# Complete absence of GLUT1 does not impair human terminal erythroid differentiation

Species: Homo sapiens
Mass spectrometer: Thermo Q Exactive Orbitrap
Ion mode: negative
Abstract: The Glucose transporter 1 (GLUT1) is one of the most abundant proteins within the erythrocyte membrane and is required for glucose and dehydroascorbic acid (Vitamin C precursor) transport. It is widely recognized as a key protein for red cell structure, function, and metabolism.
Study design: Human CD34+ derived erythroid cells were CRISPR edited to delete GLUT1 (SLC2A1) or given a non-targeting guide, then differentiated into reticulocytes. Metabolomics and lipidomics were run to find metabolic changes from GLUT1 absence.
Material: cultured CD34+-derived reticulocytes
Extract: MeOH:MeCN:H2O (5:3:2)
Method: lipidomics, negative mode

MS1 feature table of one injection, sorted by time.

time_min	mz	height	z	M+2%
0.06	159.014	9.5e3	-	-
0.06	128.090	8.1e3	-	-
0.07	265.131	8.6e3	-	-
0.07	274.156	9.0e3	-	-
0.09	182.118	1.0e4	-	-
0.09	305.162	9.8e3	-	-
0.09	241.144	8.8e3	-	-
0.09	214.108	9.2e3	-	-
0.09	288.182	8.6e3	-	-
0.10	160.087	1.1e4	-	-
0.10	257.140	1.0e4	-	-
0.10	215.165	8.2e3	-	-
0.11	262.819	1.1e4	-	-
0.11	209.104	1.0e4	-	-
0.11	246.895	9.6e3	-	-
0.11	197.082	8.7e3	-	-
0.12	149.046	1.1e4	-	-
0.12	227.093	1.1e4	-	-
0.12	150.889	1.0e4	-	-
0.12	1178.177	1.0e4	-	-
0.13	270.136	9.0e3	-	-
0.13	177.908	9.2e3	-	-
0.13	174.954	9.2e3	-	-
0.13	212.112	8.2e3	-	-
0.14	219.088	1.1e4	-	-
0.14	166.040	1.1e4	-	-
0.14	224.129	9.9e3	-	-
0.14	264.172	9.5e3	-	-
0.14	130.050	9.3e3	-	-
0.14	216.992	9.2e3	-	-
0.15	191.128	1.2e4	-	-
0.15	185.129	9.9e3	-	-
0.15	282.146	8.5e3	-	-
0.16	204.077	1.2e4	-	-
0.16	894.157	1.1e4	-	-
0.16	241.870	1.0e4	-	-
0.16	314.078	9.9e3	-	-
0.16	151.039	9.4e3	-	-
0.17	187.061	1.1e4	-	-
0.17	163.050	9.1e3	-	-
0.17	239.129	8.9e3	-	-
0.17	218.876	8.0e3	-	-
0.17	164.046	1.1e4	-	-
0.17	233.869	9.2e3	-	-
0.17	222.952	9.2e3	-	-
0.17	142.040	8.5e3	-	-
0.18	274.156	8.7e3	-	-
0.19	223.082	1.1e4	-	-
0.19	310.177	1.1e4	-	-
0.19	893.157	1.3e4	-	-
0.22	305.080	1.9e5	-	-
0.30	436.946	2.0e5	-	-
0.30	446.964	2.0e5	-	-
0.30	412.883	1.6e5	-	-
0.30	127.000	1.3e5	-	-
0.32	227.101	2.0e5	-	-
0.32	263.013	2.0e5	-	-
0.32	680.874	1.9e5	-	-
0.32	442.993	1.5e5	-	-
0.32	598.871	1.3e5	-	-
0.32	166.974	1.3e5	-	-
0.35	302.908	1.7e5	-	-
0.37	335.090	9.7e4	-	-
0.37	143.990	6.8e4	-	-
0.38	211.133	5.3e4	-	-
0.38	193.098	4.2e4	-	-
0.38	343.106	1.1e5	-	-
0.38	199.133	1.0e5	-	-
0.38	283.029	7.7e4	-	-
0.38	315.099	5.7e4	-	-
0.38	239.129	3.9e4	-	-
0.38	306.961	3.9e4	-	-
0.38	171.005	3.8e4	-	-
0.38	540.054	3.8e4	-	-
0.38	203.947	3.0e4	-	-
0.38	333.074	2.8e4	-	-
0.39	322.069	1.0e5	-	-
0.39	223.075	9.6e4	-	-
0.39	269.081	6.1e4	-	-
0.39	359.080	5.5e4	-	-
0.39	307.155	5.3e4	-	-
0.39	153.066	4.8e4	-	-
0.39	208.109	4.5e4	-	-
0.39	134.046	4.4e4	-	-
0.39	204.114	4.2e4	-	-
0.39	234.125	3.6e4	-	-
0.39	172.097	3.4e4	-	-
0.39	463.010	2.6e4	-	-
0.39	195.038	2.5e4	-	-
0.39	393.109	2.4e4	-	-
0.40	178.098	1.7e5	-	-
0.40	176.082	7.3e4	-	-
0.40	264.158	6.6e4	-	-
0.40	236.140	5.6e4	-	-
0.40	165.066	4.8e4	-	-
0.40	311.044	4.7e4	-	-
0.40	246.939	4.5e4	-	-
0.40	159.975	4.4e4	-	-
0.40	225.149	4.4e4	-	-
0.40	148.050	4.2e4	-	-
0.40	141.091	3.2e4	-	-
0.40	174.066	2.9e4	-	-
0.40	171.019	2.7e4	-	-
0.40	147.055	2.7e4	-	-
0.41	324.179	6.0e4	-	-
0.41	195.113	5.4e4	-	-
0.41	222.124	4.5e4	-	-
0.41	202.098	3.8e4	-	-
0.42	267.066	1.5e5	-	-
0.42	239.071	4.6e4	-	-
0.42	152.034	4.1e4	-	-
0.42	506.992	3.2e4	-	-
0.43	129.091	1.5e5	-	-
0.43	211.095	4.5e4	-	-
0.43	254.090	3.4e4	-	-
0.43	241.144	3.3e4	-	-
0.43	195.138	3.3e4	-	-
0.43	562.906	2.9e4	-	-
0.43	275.017	2.8e4	-	-
0.43	217.029	2.5e4	-	-
0.43	398.982	2.1e4	-	-
0.43	207.044	2.1e4	-	-
0.44	136.039	1.1e5	-	-
0.44	221.060	4.2e4	-	-
0.44	237.072	2.5e4	-	-
0.44	138.066	1.9e4	-	-
0.44	253.144	7.3e4	-	-
0.44	325.166	5.0e4	-	-
0.44	252.074	2.2e4	-	-
0.45	158.938	1.0e5	-	-
0.45	209.154	7.8e4	-	-
0.45	237.112	5.1e4	-	-
0.45	179.082	4.0e4	-	-
0.45	174.001	3.2e4	-	-
0.45	312.114	3.1e4	-	-
0.45	178.977	1.9e4	-	-
0.45	232.109	1.8e4	-	-
0.46	164.894	5.6e4	-	-
0.46	316.979	4.2e4	-	-
0.46	341.161	1.9e4	-	-
0.47	150.008	2.5e4	-	-
0.47	315.229	2.4e4	-	-
0.47	265.050	2.2e4	-	-
0.47	297.171	1.7e4	-	-
0.47	303.121	1.2e5	1	-
0.47	317.976	5.5e4	-	-
0.47	166.039	4.3e4	-	-
0.47	237.149	3.7e4	-	-
0.47	584.364	3.4e4	-	-
0.48	243.100	3.8e4	-	-
0.48	279.077	3.1e4	-	-
0.48	197.082	2.6e4	-	-
0.48	177.128	2.4e4	-	-
0.48	151.039	2.2e4	-	-
0.48	325.103	2.0e4	-	-
0.48	225.062	1.9e4	-	-
0.48	151.005	1.6e4	-	-
0.49	235.097	2.9e4	-	-
0.49	267.161	2.0e4	-	-
0.49	157.061	1.3e4	-	-
0.49	257.176	5.1e4	-	-
0.49	172.105	1.4e4	-	-
0.50	159.893	8.5e4	-	-
0.50	168.002	8.1e4	-	-
0.50	192.958	6.1e4	-	-
0.50	351.179	2.4e4	-	-
0.50	255.160	1.8e4	-	-
0.50	271.998	1.7e4	-	-
0.50	134.864	1.6e4	-	-
0.50	327.181	1.6e5	1	-
0.50	213.149	1.5e5	1	-
0.50	162.892	1.3e5	-	-
0.50	583.360	1.1e5	-	-
0.50	160.892	9.3e4	-	-
0.50	177.091	7.6e4	-	-
0.50	180.923	4.0e4	-	-
0.50	182.921	2.7e4	-	-
0.50	213.926	2.5e4	-	-
0.50	138.018	2.3e4	-	-
0.50	246.101	1.4e4	-	-
0.51	211.929	7.5e4	-	-
0.51	176.980	4.9e4	-	-
0.51	283.155	1.8e4	-	-
0.51	149.060	1.4e4	-	-
0.51	173.071	1.3e4	-	-
0.52	158.892	5.1e4	-	-
0.52	321.171	3.2e4	-	-
0.52	297.147	2.7e4	-	-
0.52	182.009	1.6e4	-	-
0.52	142.086	1.3e4	-	-
0.53	370.069	4.8e4	-	-
0.53	156.894	8.0e4	-	-
0.54	267.124	5.6e4	-	-
0.54	287.129	3.3e4	-	-
0.54	162.939	2.1e4	-	-
0.54	218.093	1.4e4	-	-
0.55	329.233	2.9e4	-	-
0.55	141.011	1.7e4	-	-
0.55	343.130	1.7e4	-	-
0.55	329.143	1.0e5	1	-
